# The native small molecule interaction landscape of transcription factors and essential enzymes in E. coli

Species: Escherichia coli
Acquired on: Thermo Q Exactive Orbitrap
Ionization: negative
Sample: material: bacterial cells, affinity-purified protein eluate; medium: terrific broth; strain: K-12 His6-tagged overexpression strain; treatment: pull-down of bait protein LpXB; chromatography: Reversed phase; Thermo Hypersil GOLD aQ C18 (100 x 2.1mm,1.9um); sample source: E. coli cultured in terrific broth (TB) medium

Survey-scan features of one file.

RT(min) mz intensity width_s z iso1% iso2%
0.95 308.793 1.3e6 6 - - -
0.95 384.718 1.3e6 5 - - -
0.95 115.002 1.2e6 6 - - -
0.95 132.919 1.2e6 7 - - -
0.95 154.880 1.1e6 6 - - -
0.95 214.883 1.1e6 6 - - -
0.95 117.018 9.4e5 5 - - -
0.95 212.839 8.8e5 6 - - -
0.95 310.790 8.6e5 6 - - -
0.95 306.796 8.0e5 6 - - -
0.95 366.752 7.5e5 6 - - -
0.95 424.710 7.1e5 5 - - -
0.95 131.034 6.7e5 6 - - -
0.95 426.707 6.6e5 5 - - -
0.95 156.029 6.2e5 7 - - -
0.95 368.749 6.1e5 6 - - -
0.95 119.034 6.0e5 7 - - -
0.95 190.878 5.7e5 6 - - -
0.95 192.875 5.5e5 6 - - -
0.95 163.060 5.1e5 7 - - -
0.95 159.065 4.4e5 7 - - -
0.95 364.755 3.9e5 5 - - -
0.95 207.087 3.8e5 7 - - -
0.95 129.018 3.5e5 7 - - -
0.95 312.787 3.4e5 5 - - -
0.95 173.081 3.3e5 7 - - -
0.95 153.867 3.0e5 5 - - -
0.95 173.045 2.8e5 7 - - -
0.95 133.049 2.4e5 8 - - -
0.95 143.034 2.3e5 6 - - -
0.95 176.909 2.1e5 6 - - -
0.95 157.050 2.0e5 7 - - -
0.95 205.071 1.9e5 6 - - -
0.95 124.075 1.8e5 5 - - -
0.97 148.951 1.0e7 7 - - -
0.97 250.835 2.5e6 6 - - -
0.97 195.810 2.5e6 6 - - -
0.97 248.837 2.0e6 6 - - -
0.97 252.832 1.2e6 6 - - -
0.97 316.807 1.2e6 4 - - -
0.97 160.841 1.2e6 4 - - -
0.97 162.838 1.1e6 4 - - -
0.97 214.108 8.6e5 6 - - -
0.97 126.904 7.7e5 9 - - -
0.97 170.081 7.5e5 8 - - -
0.97 432.724 6.2e5 4 - - -
0.97 318.804 5.8e5 5 - - -
0.97 275.841 5.5e5 4 - - -
0.97 434.721 5.2e5 4 - - -
0.97 490.683 5.0e5 4 - - -
0.97 187.097 4.9e5 9 - - -
0.97 150.947 4.9e5 7 - - -
0.97 184.097 4.4e5 12 - - -
0.97 273.844 4.2e5 4 - - -
0.97 492.680 4.1e5 4 - - -
0.97 333.800 4.0e5 5 - - -
0.97 430.726 3.5e5 4 - - -
0.97 335.797 3.0e5 5 - - -
0.97 215.885 2.9e5 4 - - -
0.97 217.882 2.8e5 4 - - -
0.97 277.838 2.7e5 4 - - -
0.97 254.829 2.7e5 5 - - -
0.97 171.065 2.6e5 8 - - -
0.99 144.964 2.6e6 6 - - -
0.99 198.892 1.8e6 5 - - -
0.99 233.103 1.7e6 7 1 11 -
0.99 263.891 1.3e6 5 - - -
0.99 256.851 1.3e6 5 - - -
0.99 238.885 1.2e6 5 - - -
0.99 200.889 1.1e6 5 - - -
0.99 258.848 1.1e6 4 - - -
0.99 298.840 1.1e6 5 - - -
0.99 296.843 1.0e6 5 - - -
0.99 314.810 1.0e6 4 - - -
0.99 265.888 9.2e5 5 - - -
0.99 356.799 8.3e5 4 - - -
0.99 240.882 7.7e5 5 - - -
0.99 480.730 6.8e5 6 - - -
0.99 257.875 6.7e5 4 - - -
0.99 354.802 6.3e5 6 - - -
0.99 255.878 5.6e5 4 - - -
0.99 140.933 4.8e5 6 - - -
0.99 260.845 4.1e5 4 - - -
0.99 158.943 3.6e5 6 - - -
0.99 224.803 3.1e5 4 - - -
0.99 142.948 3.0e5 5 - - -
0.99 260.864 3.0e5 4 - - -
0.99 126.091 2.8e5 8 - - -
0.99 151.039 2.4e5 8 - - -
0.99 131.070 2.2e5 11 - - -
0.99 152.034 2.0e5 7 - - -
0.99 110.035 2.0e5 7 - - -
0.99 226.801 1.9e5 5 - - -
1.01 245.925 2.2e6 6 - - -
1.01 205.932 1.8e6 5 - - -
1.01 311.897 1.7e6 6 - - -
1.01 180.925 1.7e6 6 - - -
1.01 351.890 1.4e6 5 - - -
1.01 270.932 1.3e6 5 - - -
1.01 208.921 1.1e6 5 - - -
1.01 304.857 1.0e6 5 - - -
1.01 310.924 9.0e5 5 - - -
1.01 246.898 8.8e5 7 - - -
1.01 314.886 8.4e5 5 - - -
1.01 273.920 8.4e5 5 - - -
1.01 248.913 8.3e5 6 - - -
1.01 220.918 8.0e5 8 - - -
1.01 416.888 7.9e5 5 - - -
1.01 376.896 7.6e5 5 - - -
1.01 344.849 7.0e5 5 - - -
1.01 247.922 6.8e5 6 - - -
1.01 306.854 6.7e5 5 - - -
1.01 207.929 6.7e5 5 - - -
1.01 123.901 6.4e5 8 - - -
1.01 182.922 6.0e5 6 - - -
1.01 313.894 5.3e5 5 - - -
1.01 379.884 5.0e5 5 - - -
1.01 353.886 4.5e5 5 - - -
1.01 253.072 4.1e5 7 - - -
1.01 210.918 3.1e5 5 - - -
1.01 222.915 3.0e5 5 - - -
1.01 248.895 2.9e5 21 - - -
1.01 125.899 2.3e5 7 - - -
1.03 107.007 2.2e6 7 - - -
1.03 286.890 1.7e6 8 - - -
1.03 352.862 1.5e6 20 - - -
1.03 277.972 1.2e6 6 - - -
1.03 280.960 1.0e6 7 - - -
1.03 417.861 9.4e5 7 - - -
1.03 121.028 9.1e5 11 - - -
1.03 564.790 8.7e5 19 - - -
1.03 498.819 7.4e5 20 - - -
1.03 354.878 6.6e5 6 - - -
1.03 109.996 6.0e5 7 - - -
1.03 523.825 6.0e5 5 - - -
1.03 776.719 5.9e5 6 - - -
1.03 710.748 5.7e5 7 - - -
1.03 457.854 5.4e5 6 - - -
1.03 288.887 5.3e5 19 - - -
1.03 354.859 4.9e5 21 - - -
1.03 419.877 4.8e5 5 - - -
1.03 118.950 4.5e5 8 - - -
1.03 420.850 4.3e5 5 - - -
1.03 604.783 4.3e5 17 - - -
1.03 563.818 3.9e5 5 - - -
1.03 816.711 3.5e5 15 - - -
1.03 116.971 3.0e5 6 - - -
1.03 500.816 2.7e5 6 - - -
1.03 152.977 2.4e5 12 - - -
1.03 135.944 1.8e5 12 - - -
1.05 252.965 4.7e6 8 - - -
1.05 318.937 4.0e6 9 - - -
1.05 212.972 3.1e6 8 - - -
1.05 255.954 2.8e6 10 - - -
1.05 215.961 2.0e6 10 - - -
1.05 423.929 1.6e6 6 - - -
1.05 383.936 1.3e6 7 - - -
1.05 317.964 1.3e6 7 - - -
1.05 386.925 9.1e5 8 - - -
1.05 489.900 8.7e5 7 - - -
1.05 269.969 8.3e5 9 - - -
1.05 320.953 7.3e5 7 - - -
1.05 529.893 6.8e5 6 - - -
1.05 218.949 6.7e5 13 - - -
1.05 670.755 6.6e5 7 - - -
1.05 229.977 6.3e5 10 - - -
1.05 182.988 4.9e5 13 - - -
1.05 463.921 4.8e5 5 - - -
1.05 595.865 4.6e5 6 - - -
1.05 629.790 4.2e5 5 - - -
1.05 283.949 4.0e5 9 - - -
1.05 988.644 3.8e5 14 - - -
1.05 735.755 3.7e5 7 - - -
1.05 440.933 3.6e5 5 - - -
1.05 488.928 3.6e5 5 - - -
1.05 491.917 3.3e5 5 - - -
1.05 389.913 3.3e5 5 - - -
1.05 451.924 3.1e5 5 - - -
1.05 294.976 2.9e5 5 - - -
1.05 272.958 2.9e5 13 - - -
1.05 669.782 2.7e5 5 - - -
1.05 841.718 2.5e5 12 - - -
1.05 323.941 2.5e5 6 - - -
1.05 400.940 2.5e5 5 - - -
1.05 297.964 2.3e5 5 - - -
1.05 165.984 2.0e5 5 - - -
1.05 334.969 2.0e5 5 - - -
1.05 242.176 1.8e5 8 - - -
1.07 135.044 1.1e7 8 1 9 -
1.07 358.930 3.9e6 8 - - -
1.07 424.901 2.9e6 9 - - -
1.07 321.926 2.4e6 9 - - -
1.07 361.918 2.1e6 10 - - -
1.07 464.894 2.0e6 9 - - -
1.07 530.866 1.7e6 9 - - -
1.07 143.107 1.6e6 10 - - -
1.07 426.917 1.2e6 7 - - -
1.07 570.858 1.1e6 8 - - -
1.07 636.830 9.1e5 8 - - -
1.07 150.961 8.2e5 15 - - -
1.07 324.914 8.2e5 12 - - -
1.07 168.972 8.0e5 27 - - -
1.07 573.847 7.6e5 9 - - -
1.07 398.922 7.4e5 9 - - -
1.07 492.889 7.0e5 7 - - -
1.07 639.819 6.9e5 8 - - -
1.07 112.984 6.7e5 14 - - -
1.07 147.973 6.6e5 10 - - -
1.07 335.941 6.4e5 9 - - -
1.07 364.906 6.4e5 13 - - -
1.07 676.823 6.4e5 6 - - -
1.07 258.942 6.2e5 16 - - -
1.07 742.795 6.1e5 6 - - -
1.07 375.934 5.9e5 9 - - -
1.07 848.759 5.4e5 8 - - -
1.07 292.958 5.2e5 8 - - -
1.07 679.811 5.0e5 8 - - -
1.07 851.747 4.8e5 8 - - -
1.07 745.784 4.8e5 8 - - -
1.07 532.882 4.7e5 7 - - -
1.07 429.906 4.2e5 10 - - -
1.07 598.853 4.2e5 8 - - -
1.07 338.930 4.1e5 10 - - -
1.07 232.965 3.8e5 12 - - -
1.07 438.914 3.7e5 8 - - -
1.07 277.986 3.7e5 7 - - -
1.07 638.847 2.8e5 7 - - -
1.07 378.922 2.8e5 13 - - -
1.07 469.171 2.6e5 5 - - -
1.07 785.775 2.5e5 7 - - -
1.07 401.910 2.3e5 8 - - -
1.07 295.946 2.2e5 7 - - -
1.07 495.877 2.2e5 7 - - -
1.07 675.769 2.2e5 13 - - -
1.09 227.958 6.0e6 12 - - -
1.09 187.966 5.2e6 13 - - -
1.09 253.938 3.3e6 12 - - -
1.09 427.890 1.8e6 10 - - -
1.09 677.795 1.2e6 9 - - -
1.09 171.138 1.2e6 9 - - -
1.09 467.882 1.2e6 10 - - -
1.09 157.122 9.8e5 20 - - -
1.09 533.854 9.2e5 10 - - -
1.09 995.688 5.4e5 9 - - -
1.09 167.019 5.4e5 20 - - -
1.09 441.905 5.4e5 9 - - -
1.09 252.979 4.0e5 9 - - -
1.09 115.075 3.6e5 9 - - -
1.09 1035.681 3.5e5 7 - - -
1.09 267.951 3.5e5 9 - - -
1.09 169.032 3.2e5 5 - - -
1.09 129.091 2.6e5 26 - - -
1.09 154.993 2.2e5 12 - - -
1.09 642.807 2.0e5 12 - - -
1.09 587.863 1.8e5 6 - - -
1.11 293.931 9.2e6 12 1 2 -
1.11 359.902 9.0e6 10 1 4 2
1.11 399.895 7.3e6 9 - - -
1.11 122.966 5.3e6 26 - - -
1.11 685.774 5.2e6 9 1 10 -
1.11 465.866 4.8e6 10 1 5 -
1.11 738.757 4.1e6 8 1 14 -
1.11 505.859 3.5e6 9 1 6 -
1.11 571.831 2.3e6 9 - - -
1.11 897.703 2.1e6 8 - - -
1.11 184.967 2.0e6 34 - - -
1.11 508.848 1.7e6 13 - - -
1.11 140.977 1.7e6 31 - - -
1.11 611.824 1.7e6 9 - - -
1.11 823.753 1.3e6 9 - - -
1.11 838.055 1.2e6 6 - - -
1.11 717.788 1.2e6 8 - - -
1.11 1142.617 1.2e6 7 1 33 -
1.11 310.935 1.1e6 15 - - -
1.11 680.784 1.1e6 9 - - -
1.11 783.759 1.1e6 9 - - -
1.11 873.377 1.1e6 6 - - -
1.11 176.975 1.1e6 12 - - -
1.11 751.259 1.1e6 7 1 29 25
1.11 1056.648 1.0e6 7 - - -
1.11 860.045 1.0e6 7 - - -
1.11 805.736 9.5e5 7 - - -
1.11 771.256 9.5e5 8 - - -
1.11 719.261 9.5e5 9 1 26 -
1.11 718.274 9.3e5 8 - - -
1.11 732.091 9.2e5 7 - - -
1.11 121.031 8.6e5 13 - - -
1.11 804.241 7.7e5 8 1 50 -
1.11 772.243 7.4e5 7 - - -
1.11 416.899 7.2e5 12 - - -
1.11 698.278 7.1e5 7 - - -
1.11 694.757 6.9e5 15 1 60 -
1.11 1248.580 6.7e5 6 - - -
1.11 1001.331 6.1e5 6 - - -
1.11 789.736 6.0e5 6 3 104 -
1.11 1071.974 5.6e5 5 - - -
1.11 1162.610 5.5e5 9 - - -
1.11 333.923 5.3e5 12 - - -
1.11 633.293 5.3e5 10 2 76 -
1.11 910.207 5.2e5 7 - - -
1.11 522.863 5.0e5 10 - - -
1.11 889.723 5.0e5 8 - - -
1.11 1109.631 5.0e5 7 - - -
1.11 706.779 5.0e5 8 - - -
1.11 812.741 4.8e5 6 - - -
1.11 873.702 4.7e5 12 - - -
1.11 785.253 4.3e5 7 - - -
1.11 963.188 4.3e5 5 - - -
1.11 895.700 4.1e5 8 3 95 -
1.11 984.172 4.0e5 6 2 157 -
1.11 673.794 4.0e5 6 - - -
1.11 1354.546 4.0e5 6 - - -
1.11 930.202 3.9e5 8 - - -
1.11 216.968 3.7e5 8 - - -
1.11 931.022 3.7e5 5 3 118 -
1.11 318.950 3.7e5 9 - - -
1.11 726.776 3.6e5 6 - - -
1.11 212.986 3.5e5 9 - - -
1.11 244.963 3.4e5 15 - - -
1.11 879.364 3.4e5 8 - - -
1.11 1078.641 3.3e5 6 - - -
1.11 860.379 3.3e5 6 3 192 -
1.11 733.765 3.3e5 6 - - -
1.11 643.797 3.3e5 8 - - -
1.11 481.899 3.2e5 8 - - -
1.11 732.271 3.2e5 7 - - -
1.11 838.235 3.2e5 8 - - -
1.11 779.759 3.0e5 8 - - -
1.11 1004.169 3.0e5 7 - - -
1.11 1032.646 3.0e5 10 - - -
1.11 822.054 2.9e5 8 - - -
1.11 242.947 2.9e5 12 - - -
1.11 444.894 2.9e5 10 - - -
1.11 540.823 2.9e5 8 - - -
1.11 983.184 2.8e5 6 - - -
1.11 1141.644 2.8e5 6 - - -
1.11 833.743 2.7e5 10 - - -
1.11 1070.648 2.7e5 9 - - -
1.11 926.681 2.6e5 14 - - -
1.11 282.940 2.5e5 9 - - -
1.11 1123.627 2.5e5 5 - - -
1.11 156.954 2.5e5 9 - - -
1.11 1036.166 2.4e5 6 - - -
1.11 1012.645 2.4e5 12 - - -
1.11 808.721 2.4e5 9 - - -
1.11 567.829 2.3e5 8 - - -
1.11 547.870 2.3e5 6 - - -
1.11 734.793 2.1e5 10 - - -
1.11 278.958 2.0e5 8 - - -
1.11 1222.600 2.0e5 9 - - -
1.11 781.733 2.0e5 13 - - -
1.11 840.757 2.0e5 7 - - -
1.11 1101.651 1.9e5 5 - - -
1.11 748.241 1.8e5 12 - - -
1.13 400.867 2.5e7 17 1 5 1
1.13 334.896 2.0e7 19 1 4 2
1.13 612.796 1.2e7 12 1 14 -
1.13 824.725 1.1e7 9 1 15 9
1.13 718.760 9.1e6 9 1 20 12
1.13 440.860 8.5e6 19 1 5 -
1.13 367.881 8.4e6 15 1 6 -
1.13 294.903 7.6e6 20 - - -
1.13 930.689 7.0e6 9 1 19 10
1.13 546.824 6.8e6 14 1 6 -
1.13 347.885 6.7e6 15 - - -
1.13 506.831 6.5e6 15 1 7 -
1.13 665.778 5.6e6 9 1 33 -
1.13 632.792 4.4e6 8 1 9 -
1.13 296.919 4.3e6 19 1 4 -
1.13 362.891 4.3e6 15 - - -
1.13 652.789 4.2e6 12 1 14 33
1.13 1036.652 3.7e6 8 1 20 17
1.13 559.814 3.4e6 10 1 39 -
1.13 771.742 3.4e6 8 1 40 -
1.13 256.926 3.2e6 22 - - -
1.13 791.738 2.9e6 8 1 14 -
1.13 402.883 2.8e6 15 - - -
1.13 758.753 2.7e6 10 1 21 26
1.13 844.720 2.3e6 8 1 18 -
1.13 468.855 2.2e6 14 - - -
1.13 1014.670 2.0e6 9 1 13 12
1.13 802.740 2.0e6 8 1 12 10
1.13 166.956 2.0e6 22 - - -
1.13 579.809 2.0e6 10 - - -
1.13 312.914 2.0e6 20 - - -
1.13 908.705 2.0e6 9 1 20 -
1.13 877.706 1.9e6 8 1 41 -
1.13 144.974 1.9e6 10 - - -
1.13 646.790 1.8e6 7 1 18 -
1.13 574.819 1.7e6 10 - - -
1.13 480.852 1.6e6 19 - - -
1.13 983.670 1.6e6 7 1 39 -
1.13 950.684 1.5e6 8 1 22 -
1.13 230.947 1.4e6 23 - - -
1.13 1003.667 1.4e6 7 - - -
1.13 752.754 1.3e6 7 1 30 30
1.13 453.849 1.3e6 14 - - -
1.13 699.772 1.3e6 8 1 27 -
1.13 970.680 1.2e6 10 1 26 32
1.13 789.403 1.2e6 7 - - -
